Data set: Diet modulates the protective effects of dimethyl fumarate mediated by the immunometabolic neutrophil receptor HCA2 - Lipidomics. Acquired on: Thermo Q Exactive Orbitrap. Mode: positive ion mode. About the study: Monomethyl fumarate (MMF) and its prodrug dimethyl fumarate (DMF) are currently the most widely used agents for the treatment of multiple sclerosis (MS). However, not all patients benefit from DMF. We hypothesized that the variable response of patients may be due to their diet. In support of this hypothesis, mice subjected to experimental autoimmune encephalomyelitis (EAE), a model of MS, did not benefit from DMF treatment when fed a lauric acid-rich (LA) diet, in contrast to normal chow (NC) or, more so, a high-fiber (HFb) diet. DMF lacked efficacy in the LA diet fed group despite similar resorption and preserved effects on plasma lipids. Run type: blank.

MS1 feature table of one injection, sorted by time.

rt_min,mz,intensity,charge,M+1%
15.40,549.449,2.8e4,-,-
15.40,585.428,2.6e4,-,-
15.40,511.376,2.5e4,-,-
15.40,712.611,2.3e4,-,-
15.42,451.376,8.6e4,1,27
15.42,567.439,7.4e4,1,54
15.42,487.451,7.2e4,1,34
15.42,708.589,5.5e4,1,45
15.42,694.598,5.4e4,1,51
15.42,577.562,4.3e4,1,55
15.42,501.467,3.7e4,1,34
15.42,563.467,3.3e4,-,-
15.42,507.405,2.7e4,1,46
15.42,517.461,2.6e4,-,-
15.42,938.306,2.1e4,-,-
15.45,663.534,4.2e4,1,69
15.45,795.634,2.4e4,-,-
15.47,660.613,3.5e4,-,-
15.47,879.618,2.5e4,-,-
15.47,1124.807,2.1e4,-,-
15.49,605.511,8.8e4,1,34
15.49,749.607,2.9e4,-,-
15.49,608.396,2.6e4,-,-
15.49,927.802,2.2e4,-,-
15.52,947.285,7.9e4,-,-
15.52,687.202,2.1e4,-,-
15.54,583.448,1.3e5,1,35
15.54,948.283,1.3e5,-,-
15.54,949.282,1.3e5,1,60
15.54,889.233,1.1e5,1,69
15.54,873.201,4.3e4,1,84
15.54,429.088,3.9e4,-,-
15.54,674.557,3.3e4,-,-
15.54,855.828,3.1e4,-,-
15.54,1042.802,2.6e4,-,-
15.54,1073.806,2.1e4,-,-
15.54,848.633,2.1e4,-,-
15.56,562.519,1.8e5,1,40
15.56,625.236,2.3e4,-,-
15.58,567.474,1.9e5,1,37
